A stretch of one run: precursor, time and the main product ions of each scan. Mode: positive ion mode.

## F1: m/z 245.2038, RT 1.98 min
108.0424:63
112.9477:41
135.9733:51
183.0926:45
185.1016:50
187.0970:58
187.1542:18
191.7726:68
198.0852:51
200.7889:15
207.1267:72
209.1135:40
210.0498:59
225.0903:56
228.0575:54
230.1149:49
243.1215:29
243.1905:100
243.2513:51

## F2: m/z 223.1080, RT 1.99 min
97.9676:48
141.9560:100
165.9610:37
201.1075:42
206.0739:34
221.0878:45

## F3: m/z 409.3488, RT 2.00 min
134.9517:56
142.1199:76
147.0409:60
209.1248:47
211.1182:32
212.0880:57
218.1689:57
219.0419:72
219.1774:63
223.0838:66
249.1026:62
263.1308:60
276.2094:100
278.7281:28
299.9979:60
304.0860:79
316.9592:66
319.0922:69
320.0990:76
328.1713:59
348.1434:35
377.2299:73
390.1953:18
407.0815:68
407.1800:46

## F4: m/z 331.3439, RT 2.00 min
91.0530:30
108.0444:20
118.9929:25
120.9176:17
137.0544:24
164.0336:28
167.0669:100
197.0249:32
208.9982:25
211.0661:30
235.0221:47
235.9902:28
239.0738:34
241.8997:26
243.0122:29
246.0432:45
254.9759:22
270.1009:41
285.9476:23
289.0554:31
298.1256:32
303.1290:23
309.2089:22
311.0313:33
313.1865:35
328.9504:34
329.2032:34
329.2393:22

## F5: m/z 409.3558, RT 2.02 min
86.9937:88
100.9896:63
137.0639:93
151.0352:75
160.1269:53
164.9424:80
200.1718:62
211.1502:75
218.1712:73
223.0900:53
240.0186:53
266.0250:68
307.0189:70
315.0456:53
317.0304:100
320.0993:65
320.9188:55
321.1256:63
323.2224:75
335.1410:60
349.1359:73
349.2809:82
361.0421:58
369.1147:65
379.1460:92
393.2483:60
407.1342:57
407.1904:52

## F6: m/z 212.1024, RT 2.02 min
105.0699:73
124.9667:94
125.9819:100
126.0190:16
126.9097:94
162.0035:94
170.0108:57
175.1216:84
191.9711:69
195.1301:67
197.0028:90
197.1229:31

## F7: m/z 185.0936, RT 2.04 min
97.9677:100
103.0540:62
110.0374:48
112.9477:56
113.9589:39
119.0843:43
125.0646:25
125.9877:55
145.1048:64
153.0548:68
154.0461:36
154.0659:40
157.0070:25
158.1211:53
159.9639:36
164.9884:30
183.1010:93

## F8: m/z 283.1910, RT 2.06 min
113.0556:45
121.0993:57
129.0982:44
159.0760:46
161.9807:45
162.0719:49
171.1205:56
174.0382:57
177.1632:48
190.9934:44
193.9199:35
199.0358:59
201.0399:33
222.0181:28
223.0903:100
223.1315:24
224.0957:39
225.1008:19
230.0876:39
235.1138:56
236.1035:29
247.2373:46
254.9633:15
257.1320:40
267.1524:34
281.1390:49

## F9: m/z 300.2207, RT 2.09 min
111.0375:44
115.0321:25
116.0696:32
122.0319:27
133.0824:60
134.0909:32
137.0560:85
153.0646:50
157.1317:26
159.0880:34
177.1087:70
180.1077:35
183.0926:34
193.1364:37
195.1190:46
197.1229:30
202.0457:25
209.0760:29
221.1649:31
225.1277:26
231.1696:40
239.1314:38
239.1530:32
251.0887:36
257.2437:32
259.0663:30
281.1791:32
283.1749:100

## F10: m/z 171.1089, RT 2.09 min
150.9618:56
151.9635:60
152.0371:78
152.0592:100
153.0867:60
169.0468:82

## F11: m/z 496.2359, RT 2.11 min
125.0558:37
139.0362:20
149.0000:22
153.0536:36
155.0780:25
170.0576:20
185.0804:100
185.1397:26
186.0832:21
194.0601:17
227.0851:18
251.1016:18
252.0833:19
259.0730:21
263.0861:21
265.1334:28
267.1170:25
281.0993:44
283.1584:23
287.0058:23
311.0986:20
311.1231:24
317.1218:26
329.1569:18
341.1209:17
348.1478:21
447.2234:23
476.1176:23

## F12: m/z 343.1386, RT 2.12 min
76.8904:30
100.8937:30
105.0700:38
119.0496:29
120.0639:30
124.9713:31
141.0606:33
158.0837:25
165.0525:26
183.0659:34
185.0922:34
189.0158:32
193.0482:46
201.8621:21
213.1592:32
219.0688:28
256.0866:32
259.1243:35
285.2856:26
290.0787:27
299.0582:25
301.9423:36
306.0888:34
324.1573:30
325.0859:27
327.2025:100
328.1863:38
341.1878:33

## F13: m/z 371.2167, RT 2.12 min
137.0617:25
156.0833:28
167.0711:35
168.0703:19
183.0659:20
186.0561:33
205.0727:25
208.0617:34
220.1099:24
227.1720:23
272.0969:24
282.1447:17
282.9843:30
283.1685:27
299.0341:29
302.3574:34
304.0762:27
306.1794:24
311.0600:26
313.0638:29
313.1730:32
317.0874:29
333.0533:30
354.1443:23
357.0528:21
357.2070:26
369.1150:100
369.2089:28

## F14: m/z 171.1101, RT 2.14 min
110.9706:46
136.0965:56
141.0532:100
151.9613:88
153.0919:73
155.0285:69
155.0954:79
156.0884:54
167.0065:92
169.0471:73

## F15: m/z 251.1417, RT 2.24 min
116.9655:62
118.0204:74
146.1039:62
147.8289:24
152.9785:36
159.0635:79
171.0998:59
189.1306:74
193.0771:100
193.1144:48
208.0099:90
208.1391:91
213.0777:81
220.7953:50
232.9736:76
235.1201:86
249.1092:74

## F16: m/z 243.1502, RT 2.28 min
109.0563:25
130.9932:30
132.1026:31
149.0606:32
149.0943:28
149.9585:25
153.9276:26
167.0835:24
170.1145:26
174.1249:13
177.1606:26
179.1049:36
181.0571:20
183.0576:26
193.1171:26
195.0690:26
197.1266:100
199.1791:30
201.0004:33
208.0672:38
215.1627:32
223.1405:29
226.1830:36
227.1028:35
241.0711:33
241.1503:34
241.1823:34
241.2101:15

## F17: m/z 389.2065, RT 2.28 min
130.0383:64
143.0267:51
153.0572:55
158.9982:46
165.0190:20
187.1079:67
213.1060:55
228.0726:42
232.0995:51
241.1051:42
246.9902:26
265.1363:59
272.1328:32
327.0297:55
327.1989:46
328.2076:54
329.0410:45
346.9490:36
348.0174:20
360.2560:55
371.1976:59
373.0941:38
375.8515:72
385.0628:64
387.2842:100

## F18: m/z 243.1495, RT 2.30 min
128.0579:50
132.1030:80
133.1063:39
134.9934:38
143.1100:49
151.1354:9
153.0917:36
174.1353:38
180.9660:32
183.1061:44
189.1138:54
196.0625:39
197.1277:100
208.0529:44
223.1583:37
224.1523:40
227.0098:36
227.1298:37
229.1347:30
238.8022:32
238.8945:12
241.0834:29
241.1461:89

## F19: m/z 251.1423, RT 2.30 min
143.0647:98
173.0655:48
184.1011:92
186.0314:40
186.1047:23
211.1010:48
216.0598:88
229.0714:100
230.0122:65
232.0540:42
233.1315:69
245.0611:75
249.0807:60
249.1078:83

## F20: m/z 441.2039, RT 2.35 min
110.1439:62
112.0906:72
133.0490:80
163.0386:87
224.1464:77
237.1199:48
261.0818:62
322.0285:70
338.1754:72
345.0019:62
347.9840:50
353.9792:65
359.1576:55
378.2784:78
379.2312:68
381.1637:65
381.2919:65
383.0972:98
384.1925:50
387.2059:72
422.2423:62
423.0928:85
425.2159:50
427.2126:73
438.0202:82
439.2123:43
439.2665:50
441.2057:100

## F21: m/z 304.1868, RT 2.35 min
105.0678:47
106.1374:89
110.9746:44
143.1124:63
169.0520:84
172.0930:47
175.9680:56
188.0646:42
189.0703:73
197.1285:45
205.0925:100
211.1328:75
215.0489:81
230.0454:51
239.0637:42
243.0651:82
244.1429:48
254.9062:52
260.0860:55
263.0051:56
267.1720:63
270.1502:31
276.1726:48
281.0457:58
284.0597:60
287.1337:45
288.1564:63
302.2152:60

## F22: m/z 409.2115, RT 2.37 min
84.0965:71
120.0330:65
140.0670:60
143.8465:87
145.0592:69
182.9849:84
193.0921:69
214.9700:78
236.0760:75
239.0175:95
275.7691:67
283.1848:47
306.0536:100
317.0409:75
319.1243:60
323.2223:16
348.0396:65
351.1988:89
364.2102:69
368.2263:75
369.2178:58
373.1133:51
373.7747:16
391.1947:58
392.1951:80
404.0359:55
406.0545:53
407.1649:65

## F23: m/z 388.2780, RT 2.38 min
133.0604:14
133.0901:16
139.1476:16
149.0168:9
176.1052:12
183.1006:11
218.1211:12
219.1068:14
221.1317:14
254.1600:14
255.0205:8
263.0341:14
265.0909:9
265.1589:9
267.3053:13
284.1804:8
324.2499:7
327.2060:12
328.2219:9
329.2178:13
354.1963:11
364.2405:8
371.1246:9
371.2270:100
372.2312:22
373.2209:8
386.1804:14
386.2313:11

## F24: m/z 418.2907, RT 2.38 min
123.0364:34
137.9693:32
158.0585:27
171.1309:25
195.1134:33
199.0948:36
211.0894:33
220.1332:32
229.1226:46
285.1642:25
286.0487:40
292.0646:34
295.1632:47
309.1842:36
313.2430:36
314.2053:28
319.2061:36
332.1310:38
339.2007:25
339.6921:36
343.0750:31
350.6508:43
373.0966:36
373.1248:35
387.8718:25
401.2367:100
402.1819:36
402.2298:27

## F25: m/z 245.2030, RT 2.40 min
78.0621:29
109.0666:33
115.0043:29
117.0730:28
132.1009:36
146.9710:33
149.0970:39
152.9390:24
153.0920:36
184.0929:34
189.1195:33
191.1144:24
197.1240:100
209.1278:35
225.1246:25
227.7540:21
229.0352:35
243.1319:44
243.2357:29

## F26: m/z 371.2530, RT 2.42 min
107.0787:27
110.0743:28
133.0827:100
177.1112:82
190.8892:23
194.0948:27
197.0840:27
203.1763:30
221.1357:24
222.1134:23
222.1371:31
260.1537:21
267.1789:31
275.1520:22
283.1686:24
284.1674:26
290.8488:20
308.1152:27
312.2195:24
313.0851:21
313.1661:25
321.0975:25
328.1396:21
346.1715:24
349.0768:35
352.1698:22
369.1535:24
369.2373:23

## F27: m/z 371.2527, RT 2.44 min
131.0687:37
133.0856:100
142.9317:28
166.0871:32
167.1043:27
169.8580:29
174.0438:25
177.1114:34
192.1148:32
209.0764:25
221.1343:26
241.0808:34
250.0055:34
263.0701:28
283.1735:46
290.0586:39
308.1669:38
309.1782:25
317.1301:28
327.1562:29
327.8189:24
328.1577:25
336.0457:34
343.0720:26
353.2052:25
366.8744:42
369.1383:27
369.1901:23

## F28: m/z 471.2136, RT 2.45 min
112.0824:65
177.1212:85
185.0368:71
209.1167:77
216.0924:92
217.0442:82
226.9263:85
227.0672:71
273.1519:58
294.1606:71
309.1572:56
317.0663:87
320.0999:65
323.1550:65
337.2105:73
343.1973:73
372.1651:63
407.8419:100
424.1298:77
431.2499:68
439.1880:69
441.1253:58
449.2335:65
451.5269:73
455.2492:73
468.2560:68
468.6954:85
469.2513:76

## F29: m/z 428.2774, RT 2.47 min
99.0431:17
113.0557:15
122.0672:18
133.0835:20
151.0939:19
179.7875:19
193.0923:18
197.9957:19
241.1392:15
246.8903:15
261.1302:13
267.0355:17
279.1373:17
297.1716:15
300.1362:15
305.1493:15
355.1898:14
356.6766:17
371.2361:13
381.6653:20
408.1670:19
410.7967:18
410.8289:15
411.2199:100
412.2301:23
413.2163:20
423.6704:14
426.2180:13

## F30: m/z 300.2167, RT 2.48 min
119.0799:63
121.1016:66
145.0498:65
161.1334:69
163.1022:71
179.0837:58
193.1354:100
203.0003:63
211.1361:65
213.0952:65
230.1361:82
238.0863:71
241.1299:66
247.1374:71
252.9908:72
254.0967:91
258.2439:78
259.0665:78
268.1620:74
269.1438:80
273.0858:66
281.1629:68
283.2186:75
284.1879:60
285.1208:69
285.1980:63
291.1982:72
298.1198:77

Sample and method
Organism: Homo sapiens
Mass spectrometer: maXis
Study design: Skin swabs from many body sites of two healthy volunteers were analysed by LC-MS/MS to map the molecular composition of the skin surface in 3D. Beauty products used by the subjects and blanks are also included.
Sample: material: skin swab; clinical group: healthy; method: electrospray ionization (positive), C18 reverse phase, maXis Impact; extract: ethanol-water (1:1)
Study: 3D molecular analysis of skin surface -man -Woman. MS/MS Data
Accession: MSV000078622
